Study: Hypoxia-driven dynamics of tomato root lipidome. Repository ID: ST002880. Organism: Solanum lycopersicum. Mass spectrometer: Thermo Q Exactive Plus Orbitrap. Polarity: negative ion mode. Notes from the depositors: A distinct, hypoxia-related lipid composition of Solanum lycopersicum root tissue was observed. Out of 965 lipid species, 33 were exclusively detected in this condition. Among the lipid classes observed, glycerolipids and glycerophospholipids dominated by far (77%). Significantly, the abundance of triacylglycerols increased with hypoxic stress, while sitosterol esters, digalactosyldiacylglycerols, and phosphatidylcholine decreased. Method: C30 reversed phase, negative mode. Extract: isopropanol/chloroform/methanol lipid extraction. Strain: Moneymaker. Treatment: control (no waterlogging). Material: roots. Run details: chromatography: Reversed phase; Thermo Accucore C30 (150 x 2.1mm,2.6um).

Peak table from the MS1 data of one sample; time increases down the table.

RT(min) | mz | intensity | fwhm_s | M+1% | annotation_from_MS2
24.62 | 871.6671 | 3.0e6 | 8 | 59 |
24.75 | 859.6670 | 3.2e6 | 13 | 55 |
24.84 | 828.6491 | 9.9e5 | 8 | 48 | C47H92NO8P [M-H]-
24.89 | 885.6828 | 1.9e6 | 8 | 59 |
24.89 | 942.7170 | 1.5e6 | 10 | 63 | PC 44:2, C52H100NO8P [M+HCOO]-
24.97 | 117.9350 | 1.1e6 | 19 | - |
25.00 | 115.9193 | 1.2e7 | 19 | 0 |
25.00 | 158.9745 | 1.0e7 | 15 | 3 |
25.00 | 116.9272 | 9.9e6 | 21 | - |
25.00 | 132.9222 | 4.6e6 | 21 | - |
25.00 | 212.9103 | 3.0e6 | 15 | - |
25.00 | 100.9322 | 3.0e6 | 21 | - |
25.00 | 222.8778 | 1.7e6 | 18 | 2 |
25.00 | 116.9196 | 1.4e6 | 19 | 7 |
25.00 | 248.9603 | 1.3e6 | 11 | 6 |
25.00 | 219.8782 | 1.1e6 | 18 | - |
25.00 | 216.8792 | 1.0e6 | 18 | - |
25.00 | 145.9225 | 8.9e5 | 19 | - |
25.00 | 149.9358 | 8.6e5 | 774 | - |
25.02 | 144.9223 | 7.4e6 | 21 | 1 |
25.02 | 220.8770 | 1.1e6 | 18 | - |
25.08 | 134.8934 | 1.8e6 | 16 | - |
25.21 | 854.6646 | 4.9e6 | 8 | 55 | PE 44:2, C49H94NO8P [M-H]-
25.21 | 885.6829 | 1.7e6 | 10 | 57 |
25.21 | 873.6829 | 1.2e6 | 8 | 53 |
25.32 | 116.9272 | 9.8e6 | 42 | - |
25.32 | 144.9223 | 7.6e6 | 42 | - |
25.32 | 132.9222 | 4.3e6 | 42 | - |
25.32 | 212.9104 | 2.7e6 | 26 | - |
25.32 | 116.9196 | 1.4e6 | 42 | 9 |
25.32 | 117.9273 | 1.2e6 | 40 | - |
25.32 | 117.9350 | 1.2e6 | 34 | - |
25.32 | 740.6780 | 1.0e6 | 6 | 47 | C45H90NO6-
25.32 | 928.7251 | 8.9e5 | 6 | 57 |
25.35 | 115.9194 | 1.2e7 | 42 | - |
25.35 | 221.8784 | 8.9e5 | 40 | - |
25.38 | 694.6358 | 4.9e6 | 6 | 48 | C43H84NO5-
25.38 | 222.8778 | 2.2e6 | 40 | - |
25.38 | 145.9225 | 8.7e5 | 42 | - |
25.38 | 190.8876 | 8.4e5 | 40 | - |
25.40 | 134.8934 | 1.8e6 | 13 | - |
25.40 | 216.8792 | 1.3e6 | 40 | - |
25.48 | 165.9781 | 1.5e6 | 1350 | - |
25.51 | 248.9603 | 1.4e6 | 10 | 4 |
25.59 | 885.6830 | 2.1e6 | 6 | 58 |
25.70 | 134.8934 | 3.1e6 | 15 | - |
25.70 | 136.8904 | 9.6e5 | 16 | - |
25.78 | 220.8771 | 1.5e6 | 40 | - |
25.78 | 219.8782 | 1.4e6 | 40 | - |
25.78 | 224.8799 | 9.4e5 | 40 | - |
25.86 | 248.9603 | 1.8e6 | 6 | 3 |
25.89 | 957.7433 | 1.1e6 | 6 | 61 |
25.94 | 887.6984 | 4.1e6 | 8 | 59 |
26.05 | 248.9603 | 2.3e6 | 6 | - |
26.15 | 134.8934 | 2.7e6 | 24 | - |
26.15 | 231.9314 | 1.2e6 | 21 | - |
26.15 | 136.8904 | 9.2e5 | 23 | - |
26.29 | 913.7142 | 1.5e6 | 6 | 69 |
26.34 | 117.9350 | 9.3e5 | 60 | - |
26.34 | 221.8783 | 8.7e5 | 69 | - |
26.45 | 551.1988 | 9.4e5 | 16 | 28 |
26.48 | 248.9603 | 6.3e6 | 8 | 4 |
26.48 | 197.9625 | 8.6e5 | 8 | - |
26.53 | 985.7748 | 1.0e6 | 5 | 62 |
26.56 | 134.8934 | 2.3e6 | 11 | - |
26.85 | 915.7299 | 1.5e6 | 6 | 58 |
26.91 | 134.8934 | 1.8e6 | 6 | - |
27.12 | 941.7451 | 2.7e6 | 7 | 65 |
27.18 | 915.7299 | 1.0e6 | 6 | 61 |
27.34 | 941.7452 | 1.7e6 | 6 | 63 |
27.48 | 955.7608 | 1.2e6 | 8 | 66 |
27.58 | 943.7608 | 1.1e6 | 6 | 63 |
27.66 | 955.7608 | 9.9e5 | 7 | 71 |
27.80 | 969.7766 | 2.6e6 | 6 | 67 |
27.80 | 134.8934 | 1.4e6 | 15 | - |
27.88 | 957.7765 | 8.9e5 | 7 | 60 |
28.18 | 971.7923 | 1.5e6 | 6 | 67 |
28.48 | 222.8778 | 2.3e6 | 10 | - |
28.48 | 220.8770 | 1.6e6 | 16 | - |
28.48 | 219.8782 | 1.5e6 | 11 | - |
28.48 | 383.2593 | 1.3e6 | 10 | - | C25H35O3-
28.48 | 216.8791 | 1.3e6 | 11 | - |
28.48 | 951.8235 | 1.3e6 | 6 | 60 |
28.48 | 224.8798 | 9.7e5 | 10 | - |
28.48 | 190.8876 | 9.2e5 | 16 | - |
28.48 | 218.8774 | 8.4e5 | 11 | - |
28.50 | 154.9726 | 9.5e5 | 145 | - |
28.85 | 170.8323 | 8.4e5 | 131 | 4 |
28.88 | 248.9602 | 2.0e7 | 143 | 5 |
28.88 | 115.9193 | 3.6e6 | 16 | - |
28.91 | 197.9625 | 2.2e6 | 196 | - |
29.23 | 115.9194 | 2.3e6 | 13 | - |
29.32 | 115.9193 | 2.0e6 | 11 | - |
29.59 | 210.8484 | 1.0e6 | 97 | - |
29.59 | 206.8502 | 9.5e5 | 120 | - |
29.86 | 115.9193 | 1.7e6 | 13 | - |
29.86 | 212.8491 | 1.4e6 | 97 | - |
29.97 | 209.8493 | 9.4e5 | 120 | - |
30.24 | 116.9272 | 1.4e6 | 11 | - |
30.56 | 197.8073 | 5.5e6 | 117 | 2 |
30.56 | 195.8103 | 4.3e6 | 117 | 3 |
30.64 | 179.8396 | 1.0e6 | 78 | - |
30.64 | 181.8367 | 1.0e6 | 84 | - |
30.72 | 116.9272 | 1.3e6 | 10 | - |
30.83 | 116.9272 | 1.3e6 | 6 | - |
31.02 | 116.9272 | 1.4e6 | 11 | - |
31.13 | 116.9272 | 1.4e6 | 6 | - |
31.29 | 115.9193 | 1.5e6 | 62 | - |
31.40 | 115.9193 | 1.6e6 | 11 | - |
31.45 | 369.2184 | 9.4e6 | 567 | 24 | C22H29N2O3-
31.67 | 115.9193 | 1.7e6 | 10 | - |
32.10 | 115.9193 | 1.8e6 | 26 | - |
32.37 | 115.9193 | 2.1e6 | 19 | - |
32.50 | 115.9193 | 1.9e6 | 8 | - |
32.86 | 340.2364 | 1.3e6 | 498 | - |
32.91 | 115.9193 | 2.0e6 | 21 | - |
33.02 | 339.2330 | 5.0e6 | 525 | - |
33.18 | 115.9193 | 2.0e6 | 18 | - |
33.29 | 116.9272 | 2.0e6 | 262 | - |
33.94 | 113.9875 | 9.3e5 | 233 | - |
34.10 | 115.9193 | 1.8e6 | 8 | - |
34.85 | 115.9193 | 1.8e6 | 18 | - |
34.99 | 113.9875 | 8.8e5 | 8 | - |
35.10 | 115.9193 | 1.8e6 | 36 | - |
35.53 | 115.9193 | 1.7e6 | 34 | - |
35.74 | 116.9272 | 1.6e6 | 18 | - |
36.04 | 116.9272 | 1.7e6 | 21 | - |
36.26 | 226.9781 | 2.7e6 | 517 | - |
36.42 | 115.9193 | 1.7e6 | 79 | - |
36.42 | 116.9272 | 1.5e6 | 6 | - |
36.85 | 116.9272 | 1.5e6 | 10 | - |
36.93 | 116.9272 | 1.5e6 | 8 | - |
37.01 | 437.2059 | 9.5e5 | 339 | - |
37.34 | 116.9272 | 1.6e6 | 21 | - |
37.45 | 116.9272 | 1.5e6 | 34 | - |
38.01 | 113.9876 | 1.1e6 | 204 | - |
38.34 | 551.1989 | 1.9e6 | 313 | - |
38.34 | 231.9315 | 1.3e6 | 11 | - |
38.37 | 112.9842 | 4.8e7 | 428 | - |
38.39 | 180.9723 | 2.3e6 | 6 | 4 |
38.39 | 236.9301 | 1.2e6 | 11 | 3 |
38.42 | 128.9584 | 1.0e6 | 6 | - |
38.47 | 116.9272 | 2.5e7 | 59 | - |
38.47 | 113.9250 | 1.6e6 | 65 | - |
38.47 | 114.9328 | 1.3e6 | 8 | - |
38.47 | 160.9174 | 1.2e6 | 14 | - |
38.47 | 100.9246 | 8.4e5 | 22 | 7 |
38.50 | 144.9223 | 2.0e7 | 22 | - |
38.50 | 100.9322 | 7.0e6 | 32 | - |
38.50 | 133.9224 | 1.1e6 | 24 | - |
38.50 | 101.9324 | 8.8e5 | 111 | - |
38.50 | 117.9178 | 8.8e5 | 8 | - |
38.53 | 218.8776 | 9.1e5 | 14 | - |
38.53 | 190.8877 | 8.7e5 | 14 | - |
38.53 | 336.8558 | 8.6e5 | 13 | 15 |
38.55 | 222.8779 | 2.2e6 | 18 | 3 |
38.55 | 219.8783 | 1.5e6 | 14 | - |
38.55 | 220.8771 | 1.5e6 | 16 | - |
38.55 | 216.8792 | 1.3e6 | 18 | - |
38.55 | 224.8799 | 9.7e5 | 14 | - |
38.55 | 221.8785 | 9.3e5 | 14 | - |
38.74 | 149.9358 | 1.9e6 | 83 | - |
39.11 | 133.9224 | 9.2e5 | 10 | - |
39.32 | 133.9224 | 9.1e5 | 13 | - |
39.43 | 100.9322 | 5.1e6 | 16 | - |
39.64 | 133.9224 | 8.6e5 | 27 | - |
39.67 | 134.8935 | 1.1e6 | 104 | - |
39.72 | 144.9223 | 1.7e7 | 21 | - |
40.07 | 133.9224 | 8.4e5 | 19 | - |
40.10 | 113.9251 | 9.8e5 | 10 | - |
40.88 | 113.9249 | 1.1e6 | 10 | - |
